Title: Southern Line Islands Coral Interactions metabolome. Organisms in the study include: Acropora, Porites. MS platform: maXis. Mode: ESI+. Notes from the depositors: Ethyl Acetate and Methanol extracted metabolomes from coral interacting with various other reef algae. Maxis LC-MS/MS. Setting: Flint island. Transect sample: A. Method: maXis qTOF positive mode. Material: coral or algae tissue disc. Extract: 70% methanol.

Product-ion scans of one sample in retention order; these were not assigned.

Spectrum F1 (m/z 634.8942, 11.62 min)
114.0954 76
123.0400 77
139.1105 77
158.9654 307
172.9742 68
177.0798 73
221.1170 67
226.9168 74
226.9509 999
227.9512 67
234.0536 70
294.9393 129
319.1589 70
362.9216 144
363.9385 89
375.2641 71
403.2136 74
435.8612 74
488.3406 68
564.4015 70
631.4869 73
633.3282 68

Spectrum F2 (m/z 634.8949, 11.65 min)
123.1146 106
125.1346 98
213.0871 123
223.0885 98
226.9501 999
226.9934 127
283.2624 96
362.9248 515
430.9102 513
431.9135 165
498.9052 111
505.4452 121
522.5961 106
569.3937 119
610.3004 102
616.4422 104
621.9792 108
631.4959 250
631.5759 98
632.4761 144
632.5441 125
633.1174 113

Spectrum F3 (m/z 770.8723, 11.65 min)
108.0794 278
158.9612 198
216.9218 110
225.1205 131
226.9490 999
237.1135 103
273.1642 121
294.9342 371
336.2216 103
362.9216 471
428.2020 112
430.9126 310
454.4815 163
464.8812 124
498.8985 103
508.5598 121
575.4221 161
649.1580 110
767.5763 112
767.6092 156
768.7031 152
770.8796 110

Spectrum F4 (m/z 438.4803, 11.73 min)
99.0740 506
116.0638 586
137.0548 999
171.0326 613
187.0446 506
197.0665 666
207.1105 693
214.2150 559
242.3035 693
245.1746 653
264.1260 506
267.1232 520
270.2780 586
302.1352 586
311.1801 493
320.2180 573
343.2368 559
373.2275 493
383.2054 533
435.2668 533
436.2507 599
436.2972 919

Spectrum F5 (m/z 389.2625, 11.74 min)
123.0447 610
133.9642 764
149.0546 597
179.1037 597
183.0702 569
191.1032 597
195.0830 541
233.1502 666
235.9086 513
237.1452 597
247.1327 583
251.1443 541
263.1043 610
280.1603 569
287.1424 610
331.2601 541
333.1428 569
341.1979 513
346.1378 527
362.7587 736
364.1702 541
387.2339 999

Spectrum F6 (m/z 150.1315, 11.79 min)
90.9512 353
93.0453 284
105.9570 401
106.0697 421
119.0570 450
120.0625 225
120.0864 362
121.0853 421
132.0781 676
133.0756 421
134.0958 999
135.1040 950
136.1009 323

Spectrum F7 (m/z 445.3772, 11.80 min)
107.9692 803
124.0821 526
147.1002 443
174.9331 464
179.1037 453
231.1306 515
283.1800 495
299.1849 515
305.1077 433
331.2058 433
344.9207 484
350.1634 443
359.3002 495
374.3202 505
375.2754 464
383.3071 453
387.2411 474
389.1847 505
392.2587 515
399.2329 659
443.3118 999
443.3542 680

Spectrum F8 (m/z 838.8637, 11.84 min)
170.1601 203
226.9506 999
226.9809 199
242.9248 280
287.1673 212
294.9432 258
362.9288 936
381.2735 208
417.3084 212
417.3746 199
430.8210 235
430.9162 909
434.3064 199
451.2603 271
461.3219 199
495.5693 285
498.8968 737
522.6072 439
523.6190 217
634.8922 203
702.6041 199
771.6493 203

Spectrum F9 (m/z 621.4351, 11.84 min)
209.0380 386
226.9502 858
242.2893 452
245.1074 386
247.9072 471
260.9316 462
280.9984 396
282.9970 415
337.1925 452
363.2495 396
377.2812 424
407.3102 452
409.2124 433
488.3648 424
523.3564 415
544.3480 500
549.4167 386
611.3881 443
612.4860 424
618.6467 424
619.4020 999
619.4705 575

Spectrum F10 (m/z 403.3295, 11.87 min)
135.0007 405
136.9642 432
163.0746 369
195.0945 369
203.1063 423
209.0778 423
221.1145 477
262.1219 432
265.1401 423
267.1500 396
284.2733 387
287.1160 504
301.1578 360
317.2094 999
333.1943 396
335.2355 432
343.2187 441
345.2318 414
346.2435 414
347.1760 729
375.2649 378
401.2999 360

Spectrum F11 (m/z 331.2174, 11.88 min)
96.0878 874
119.0831 999
120.0865 770
122.0662 603
159.1084 312
160.9943 479
173.0508 687
193.1226 603
209.8638 728
229.1078 624
240.2664 666
263.1633 708
264.1296 603
265.1397 770
271.2052 895
273.1490 458
274.1730 291
291.1631 749
329.1770 687

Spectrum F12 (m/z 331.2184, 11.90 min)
109.0611 782
115.0994 977
116.0302 869
170.0718 890
183.1168 956
184.1119 847
193.1262 760
202.8658 804
204.8322 890
206.1417 912
207.8656 738
214.1187 977
216.1095 804
231.2103 782
261.2146 869
273.1534 804
275.1603 782
282.7995 825
303.1929 804
313.1362 956
316.1866 999
329.2090 847

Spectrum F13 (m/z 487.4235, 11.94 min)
140.0776 642
153.0524 613
200.9567 671
207.1373 699
209.0897 600
216.9441 785
237.1063 656
252.1304 585
281.1483 699
291.0148 642
303.1893 600
317.1710 613
319.1875 656
400.2950 585
401.3071 685
417.2512 642
417.3284 642
418.1054 656
419.3272 600
457.3162 671
485.3176 600
485.3925 999

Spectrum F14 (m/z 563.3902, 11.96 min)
150.0699 99
158.9644 304
226.2462 121
226.9514 999
235.1699 128
267.1240 139
273.1363 97
282.3197 183
308.1996 95
352.9143 119
362.9206 185
405.3553 143
419.2734 106
454.4936 95
473.4241 117
497.3507 106
526.3325 117
560.3821 119
560.4985 130
561.3472 231
561.4030 198
561.4472 264

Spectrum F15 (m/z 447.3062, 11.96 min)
107.9654 416
158.9624 739
178.9895 266
221.1500 306
226.9503 271
235.1638 243
238.1306 318
252.1583 271
275.1137 248
277.1640 260
315.1487 243
319.1865 520
359.2161 248
375.2162 266
388.3274 260
390.3054 266
391.3139 260
404.2141 254
444.3318 254
445.2553 485
445.3559 999
445.7697 277

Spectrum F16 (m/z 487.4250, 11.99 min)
108.0821 413
158.9716 442
216.9228 567
235.1336 432
249.1167 538
260.2823 451
263.1544 413
303.2376 576
349.2080 403
351.1820 442
362.2407 422
375.3396 432
400.4580 422
419.2943 432
423.2364 422
424.1541 432
430.1514 422
430.4363 500
431.2042 413
471.3138 413
485.3643 999
485.4395 442

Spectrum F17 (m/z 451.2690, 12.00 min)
94.0697 347
123.0821 280
155.1743 299
178.9864 280
198.2324 299
212.2341 286
226.2528 579
230.2505 433
231.0283 299
234.1912 280
240.2664 292
254.2834 999
261.0275 299
282.1432 286
294.1600 329
320.2012 299
321.1600 305
357.8896 341
385.1337 299
436.4881 597
448.3056 427
449.2841 670

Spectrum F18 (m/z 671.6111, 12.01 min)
106.9820 302
193.0898 302
216.9362 308
226.9521 999
265.9640 327
283.2617 320
301.1821 295
311.2916 295
358.2927 308
362.9180 471
391.2746 314
405.3034 352
465.1332 358
466.2414 308
488.4209 358
489.3494 327
577.0312 371
583.5660 364
603.3327 295
663.9464 339
669.5140 459
669.5721 509

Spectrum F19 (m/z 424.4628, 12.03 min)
133.9871 469
156.1447 529
158.9658 479
172.1685 999
173.0977 389
173.1714 459
174.1756 419
183.0593 419
193.0920 419
196.0598 389
200.2022 769
209.0830 459
217.1454 410
267.1493 479
281.1036 429
299.1674 400
301.1294 410
327.1863 629
329.3174 389
361.2134 400
404.3571 439
422.4612 559

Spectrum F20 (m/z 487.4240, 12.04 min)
104.1048 288
149.1274 275
158.9631 268
161.0144 282
163.1504 295
165.1266 275
178.0928 282
195.0634 309
285.1390 315
378.9550 268
397.2230 362
401.2963 349
417.2981 302
419.2234 309
427.2404 409
429.3122 268
484.8061 369
485.2607 309
485.3713 610
485.3992 375
485.7882 275
487.4199 999

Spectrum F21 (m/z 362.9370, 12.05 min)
119.0830 104
121.0348 123
123.1195 109
158.9644 999
176.9764 167
179.1445 153
219.1680 98
223.0835 98
226.9521 186
263.1664 123
263.9451 100
265.1428 100
275.1612 146
277.1302 130
277.1766 113
289.2202 144
293.1384 142
296.1219 111
303.1615 105
361.2010 242
361.2361 537
361.2717 819

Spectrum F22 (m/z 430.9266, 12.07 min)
158.9657 999
161.0224 243
179.1068 254
195.0945 248
226.9560 380
251.0835 217
262.1123 211
271.1565 211
275.1333 233
277.1409 227
299.0960 238
310.2086 211
312.2346 243
329.2209 227
334.1634 238
342.2504 238
345.2320 233
345.2738 428
347.2095 217
377.2339 264
415.2081 333
429.2863 407

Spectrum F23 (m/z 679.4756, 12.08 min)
84.0329 569
123.0823 557
158.9624 645
179.1121 607
223.0752 607
226.9591 708
262.2863 620
283.2676 557
311.3033 569
340.0117 582
379.1925 708
397.1706 582
451.2487 569
551.3397 759
608.3876 999
617.4697 632
633.6627 645
645.9766 569
663.4572 582
676.4902 632
676.7982 569
677.5233 733

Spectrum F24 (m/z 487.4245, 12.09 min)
107.9703 620
119.0841 597
122.1006 574
129.0891 506
130.1564 540
162.1356 506
164.1387 574
177.0828 586
189.1689 506
263.1606 793
346.3386 563
352.0886 632
354.1568 632
373.2229 724
402.3078 643
415.3054 563
415.3622 517
419.3167 540
423.2164 793
429.3506 678
446.4203 793
485.3852 999

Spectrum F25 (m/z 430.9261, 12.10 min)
90.9771 376
141.0587 140
149.0910 112
157.0389 110
158.9638 999
167.1018 112
193.0838 132
226.9489 250
237.1084 126
252.7587 107
261.1535 123
276.1405 148
291.1902 112
359.2192 115
365.2838 121
369.2774 115
373.2398 126
374.2701 121
399.2945 118
429.2285 118
429.2697 178
429.3825 107

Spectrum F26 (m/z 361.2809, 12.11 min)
104.9881 228
109.1023 233
122.9760 212
123.1144 228
133.0718 228
135.0860 244
149.0959 228
158.9634 652
176.1487 228
189.0589 239
193.0921 217
226.9522 999
231.0912 217
262.1375 239
268.2957 250
307.2234 223
313.1876 282
316.2028 228
324.1802 212
326.1865 206
331.2709 239
359.2074 429

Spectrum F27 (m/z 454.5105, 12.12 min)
103.0373 349
123.0399 349
157.0238 414
199.2243 365
215.1380 447
226.2526 877
230.2473 357
239.8498 325
254.2830 430
288.1244 333
297.1260 414
297.3324 333
317.1304 333
361.2322 333
395.1924 341
413.2704 333
424.8493 341
436.4879 999
441.2541 325
452.2561 804
452.3943 333
452.4819 422

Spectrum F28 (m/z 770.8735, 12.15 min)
158.9655 110
168.9752 104
197.1151 101
226.9523 999
294.9362 237
321.1745 89
362.9285 423
363.9333 119
393.1862 86
405.2632 91
406.1932 91
430.9186 334
431.9194 116
433.0410 86
462.3514 99
522.5989 229
523.6151 95
587.2303 95
686.6663 93
767.6239 127
767.7137 116
768.6161 114

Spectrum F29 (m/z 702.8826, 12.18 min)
67.0681 83
145.1132 85
153.0837 89
158.9628 156
164.1105 92
205.0794 103
219.0858 81
226.8571 92
226.9520 999
226.9831 85
333.1286 96
362.9271 465
363.9242 90
421.3039 81
430.9216 154
492.9216 81
502.4099 87
699.5814 118
699.9556 132
700.4759 94
700.5977 132
700.6378 150

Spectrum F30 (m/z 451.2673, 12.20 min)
116.1069 403
119.0853 343
150.0673 336
160.1243 343
225.1086 350
226.2566 403
228.2331 567
229.2104 343
252.1279 485
254.2842 373
256.2630 515
345.2388 574
352.3831 350
361.3275 462
385.1822 380
389.1863 380
397.2969 380
403.7256 373
436.4871 999
448.3027 507
449.2436 738
449.2794 567

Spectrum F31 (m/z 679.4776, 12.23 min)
115.0437 426
158.9592 549
211.1175 500
218.9241 442
226.9506 778
243.9398 450
268.9620 426
270.9785 426
342.9247 410
343.1975 377
355.0677 999
359.2164 377
360.9461 401
379.0764 508
379.9410 401
429.0892 467
435.2268 377
451.2453 426
495.2760 581
509.3582 401
607.3866 598
677.4548 753

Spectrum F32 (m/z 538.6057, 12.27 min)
111.1183 199
132.9860 174
161.0697 178
205.1956 217
228.0300 167
242.0059 178
254.2823 324
261.1035 163
282.3159 227
283.3145 192
285.2991 199
306.1334 181
341.0607 167
471.4193 178
474.3970 195
492.5420 999
494.5519 167
495.2913 167
497.2841 203
521.5795 284
536.5853 277
536.8017 178

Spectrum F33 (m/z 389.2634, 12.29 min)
121.9606 392
139.0682 500
139.1034 330
186.1176 392
188.9877 330
203.1116 321
221.8527 339
222.9319 401
235.1327 428
245.1061 383
262.1470 366
287.2401 357
301.2262 446
331.1784 357
331.2586 330
333.1951 374
342.2200 339
343.1743 383
372.3203 357
373.1964 339
387.1973 598
387.2323 999

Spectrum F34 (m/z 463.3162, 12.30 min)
120.9844 343
139.0776 343
171.0587 335
177.0869 464
195.0665 343
219.0707 414
219.1002 364
227.1446 364
249.1925 350
262.0747 335
293.1632 528
330.0981 328
333.2116 350
349.2773 399
377.3295 343
390.2624 371
397.2686 350
407.2318 449
444.3578 321
461.2799 863
461.3126 350
461.3598 999

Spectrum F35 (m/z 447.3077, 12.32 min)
56.9099 282
110.0732 260
158.9655 542
165.0859 228
166.0976 234
167.0763 244
175.0359 239
193.0840 292
237.8786 239
245.1533 244
255.8981 260
297.3016 228
299.1198 228
335.1113 287
335.2206 244
389.2192 313
399.2314 345
431.2281 271
445.2596 510
445.2783 712
445.3277 999
445.3663 818

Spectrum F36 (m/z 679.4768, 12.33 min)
186.1233 478
226.9489 608
226.9683 730
263.2442 391
270.9781 669
275.1924 556
329.1483 391
341.0507 408
380.2438 495
430.9434 399
494.8058 417
503.2845 382
522.5853 408
545.2985 382
551.3899 504
552.3250 425
584.4503 399
608.3955 999
663.4543 382
663.4896 443
677.4198 764
677.9474 469

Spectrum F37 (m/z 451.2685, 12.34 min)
123.1173 398
124.9348 359
136.0895 359
156.1423 429
190.9751 390
193.0808 500
200.1982 359
217.1250 375
221.1170 351
226.2517 367
235.1358 414
254.2876 468
263.1696 406
282.2729 382
284.2862 359
307.1028 367
312.3287 351
321.2072 710
383.1316 359
386.1802 546
448.2885 796
449.2749 999

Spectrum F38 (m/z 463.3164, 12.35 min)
105.0656 437
123.0797 510
123.9623 458
163.1124 447
177.0824 500
179.1090 468
181.0051 489
197.0728 478
227.9643 447
233.1501 478
237.1115 468
249.1403 489
343.2633 458
376.2903 697
393.2066 437
399.2655 801
403.2869 530
421.2595 437
459.2615 437
461.2711 687
461.2987 999
461.3524 780

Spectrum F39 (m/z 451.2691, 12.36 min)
124.9369 381
163.0740 400
178.9888 681
193.0697 409
226.2560 390
230.2536 381
236.1008 381
245.0778 418
249.1168 409
279.1537 409
280.8798 390
296.1557 445
303.2292 445
310.3538 409
323.1377 390
362.2654 418
389.1854 436
389.2246 381
436.4897 490
436.6503 390
448.2830 508
449.2825 999

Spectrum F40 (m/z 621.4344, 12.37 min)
97.0263 312
118.0945 318
132.9890 286
183.9704 305
200.9471 267
216.9201 439
226.9494 745
243.1219 274
282.3160 312
283.1238 324
287.0812 356
310.7580 331
333.1640 299
335.1978 299
415.2470 293
451.2456 274
484.2817 305
515.4832 280
520.5811 331
532.1913 286
553.6339 312
619.3819 999

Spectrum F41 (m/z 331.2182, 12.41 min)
123.0752 741
127.1108 379
169.0885 723
193.0835 637
196.1042 603
196.1878 741
197.0781 637
203.0120 793
215.0854 310
216.0585 586
225.0644 500
229.1013 534
253.9019 396
261.1487 672
273.1378 809
273.1682 637
275.1554 517
288.1580 534
289.2029 189
306.1405 672
315.1450 793
329.1910 999

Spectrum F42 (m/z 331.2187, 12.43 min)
91.0554 749
124.0802 807
136.1078 922
161.0570 845
161.1378 883
162.0892 461
166.1534 826
173.0555 538
184.1133 672
188.8396 999
231.0967 615
241.2663 576
244.1406 672
260.1941 346
273.1712 595
275.1353 576
311.7971 653
329.1832 711
329.2193 595

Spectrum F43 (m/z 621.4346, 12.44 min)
123.0927 479
175.1327 458
226.9532 832
227.9480 520
238.1111 458
256.2538 479
265.1357 468
268.3049 458
280.9926 468
281.0697 551
282.3090 770
294.3019 531
305.1763 520
339.1921 500
351.2209 551
380.2455 562
425.1892 468
460.4384 458
465.5259 458
619.3339 832
619.3999 874
619.4637 999

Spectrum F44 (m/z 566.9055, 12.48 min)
75.0236 70
137.0622 61
158.9640 344
226.9525 999
265.1826 62
266.2791 60
277.2239 73
279.2258 66
282.3188 140
284.2893 83
294.1636 65
308.1615 60
319.1837 57
383.2965 61
385.6614 65
416.1782 61
511.5684 73
563.4100 68
564.3813 103
564.5781 64
564.6577 93
565.3599 131

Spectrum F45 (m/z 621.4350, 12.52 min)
117.0921 616
123.0753 657
155.1094 602
158.9636 712
169.0783 561
207.1364 588
220.1089 561
223.0924 739
226.9532 999
251.1284 643
299.0367 602
366.8373 698
375.2022 712
418.9830 780
432.2700 588
472.1203 657
487.3996 575
501.4442 712
563.4559 561
617.5618 561
618.4327 630
619.4028 588

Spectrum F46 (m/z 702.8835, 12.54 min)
109.0251 71
158.9636 64
225.1152 68
226.9518 999
227.0672 65
227.9510 75
241.1120 65
257.1438 62
294.9359 195
295.0128 74
362.9298 398
373.2229 87
377.2711 72
430.9051 94
431.1571 64
444.3489 67
462.1615 77
522.5773 62
540.8398 65
593.3017 68
700.4610 69
700.6171 88

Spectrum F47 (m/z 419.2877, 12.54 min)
125.0236 445
132.9867 425
135.0766 445
149.0957 505
151.0829 554
151.1141 425
155.0690 663
185.1087 594
195.1077 455
237.1173 435
259.0847 445
271.1063 455
275.1554 643
293.1731 445
333.1691 475
344.1849 445
361.2055 455
371.2492 653
373.2552 465
400.2888 475
417.2493 574
417.2851 999

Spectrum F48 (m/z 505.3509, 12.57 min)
100.0768 400
116.0594 425
164.9191 375
209.1085 400
235.1383 366
264.1643 425
264.2614 400
268.1875 383
281.2666 391
293.1285 491
336.1894 383
375.3210 425
417.3298 375
425.3452 375
441.3454 400
445.4147 416
469.1487 383
487.4030 583
502.3856 616
503.3088 999
503.3608 608
503.4028 408

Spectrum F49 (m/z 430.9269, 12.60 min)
70.0424 183
90.9758 124
123.0488 177
158.9654 999
162.0212 138
183.0594 147
203.0974 128
216.9458 128
221.0815 160
223.0954 147
226.9459 200
226.9828 131
227.1387 157
244.7231 134
251.1254 279
305.1319 134
313.1770 147
327.1685 144
343.1855 147
373.2234 144
415.2354 128
429.2511 233

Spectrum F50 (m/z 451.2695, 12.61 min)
99.0385 409
123.0397 466
178.9930 476
181.9462 438
186.1611 400
191.0647 428
193.0810 400
198.2340 400
209.0831 447
227.0307 419
249.9692 438
258.2752 409
305.1354 409
333.0047 428
347.2903 485
383.2602 428
391.2126 438
393.1957 485
394.2039 523
449.2578 980
449.2637 999
449.2907 809

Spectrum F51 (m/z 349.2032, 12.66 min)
52.9585 767
123.0467 874
123.0842 802
158.9628 731
163.1124 856
179.1013 874
213.0039 660
217.1046 696
221.1201 607
235.1329 802
237.1113 767
242.1551 624
251.1287 624
275.1625 607
278.0224 607
278.1485 607
279.1585 696
291.1450 999
294.1902 802
331.1841 696
333.1538 713
347.2173 660

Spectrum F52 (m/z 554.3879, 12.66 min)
180.0719 304
216.9219 536
226.9544 615
252.9613 398
282.3119 384
289.1358 326
326.1471 362
329.1553 318
333.1465 340
335.2605 304
352.8936 456
391.1715 362
416.2665 326
484.2849 318
497.3411 340
534.5521 441
551.2908 427
551.3020 318
551.3472 739
551.6030 543
552.3524 992
552.6055 999

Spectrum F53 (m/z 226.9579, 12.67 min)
107.8938 354
121.0680 312
148.9748 593
158.0952 406
171.1071 385
171.9741 427
171.9924 156
172.1099 302
174.9940 427
183.0948 500
187.1078 270
210.1095 312
213.1341 999
215.0191 364
217.0376 552

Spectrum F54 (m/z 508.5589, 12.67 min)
135.0864 270
166.9376 227
175.0362 211
177.1252 222
193.0373 243
226.2553 259
254.2847 307
256.2669 402
269.9714 264
286.3107 222
290.1797 238
304.0975 217
319.7313 270
323.1932 222
371.1859 264
373.3109 238
439.2845 254
466.2973 217
499.4437 217
505.3322 454
506.3457 999
506.4044 233

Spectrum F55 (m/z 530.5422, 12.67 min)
153.0617 504
175.0994 441
193.0815 693
226.9567 855
277.1840 747
351.0325 432
373.2898 450
396.7186 477
407.1728 441
417.3319 585
462.2575 495
469.3474 486
469.3882 540
471.3911 504
473.3983 558
496.3173 441
497.3510 459
527.3589 639
527.4263 720
528.4128 648
528.4577 999
528.5415 450

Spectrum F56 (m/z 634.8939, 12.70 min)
158.9655 117
226.9524 999
226.9887 43
227.9562 82
241.0206 51
249.1356 40
280.1946 46
294.9366 62
349.2342 39
419.2741 42
459.0330 45
460.0869 40
519.3704 42
522.5640 41
565.1367 41
571.5850 41
573.2850 42
595.4058 43
600.3795 41
632.3416 55
632.4653 104
633.3790 81

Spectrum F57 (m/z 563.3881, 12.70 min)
110.1069 79
158.9663 324
165.1708 72
187.1516 79
192.0709 72
195.1365 87
224.9761 74
226.9531 999
239.1333 82
268.3045 75
282.3178 93
322.2421 75
339.0807 74
352.9135 95
383.0669 77
419.2538 79
486.3257 79
501.2964 75
560.3863 84
561.3229 208
561.3681 152
561.4545 103

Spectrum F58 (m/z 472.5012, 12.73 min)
116.0546 831
128.1494 223
132.9888 262
134.0720 213
135.0035 470
172.1125 999
174.1122 203
231.0240 218
287.2360 203
309.9721 218
347.2188 287
351.1350 218
359.2256 232
369.2036 321
371.2486 203
411.2813 223
412.2546 257
413.3343 331
415.2883 242
429.2771 331
469.5282 227
469.5624 262

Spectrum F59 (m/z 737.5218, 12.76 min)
135.0044 294
180.0789 247
226.9497 999
230.9357 247
264.9243 241
279.1602 276
339.0336 247
362.9187 423
379.9030 241
380.9084 247
394.1745 241
407.2419 288
430.9175 317
432.9302 241
459.3017 253
469.1042 247
523.5997 441
535.2884 253
585.2936 358
624.8508 264
735.4775 370
735.6234 529

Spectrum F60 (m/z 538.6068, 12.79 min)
117.0997 134
158.9651 195
193.1279 112
200.9487 139
200.9652 108
209.0801 110
235.1479 105
254.2863 372
268.2956 211
282.3137 999
283.3209 170
284.2942 152
286.3077 244
451.2548 146
481.2949 114
495.3008 116
496.2607 141
520.5798 264
521.5566 148
535.6962 116
536.5604 233
536.6193 143

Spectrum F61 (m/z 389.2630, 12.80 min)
109.1229 559
124.0443 613
149.0253 773
150.1256 613
163.1072 519
183.8383 546
188.9767 506
193.0813 613
229.2040 586
239.8530 666
277.1931 573
287.1489 733
291.1288 546
319.1663 573
327.1179 573
331.1977 546
341.1934 839
352.3527 506
373.1617 599
375.2446 999
387.1638 706
387.2375 733

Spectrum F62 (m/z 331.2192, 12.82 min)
91.0554 730
123.0795 826
151.1537 999
158.0903 653
181.1092 711
193.8252 692
209.1315 999
214.1114 634
231.2178 692
232.0841 538
235.0925 500
240.2658 596
245.1150 692
252.1541 788
269.1369 711
273.0890 519
273.1140 711
275.1526 711
305.1520 903
318.6559 384
329.1925 980
329.2338 634

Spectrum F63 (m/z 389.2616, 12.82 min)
135.0048 571
143.1009 543
161.0570 571
163.0662 599
164.0768 756
193.0834 671
207.0959 628
247.0945 642
248.0309 571
253.1442 642
261.1388 557
262.1852 642
295.1801 557
295.3032 771
301.1669 585
302.2213 771
319.2210 571
329.2049 628
331.1548 642
333.1601 614
345.1749 571
387.2259 999
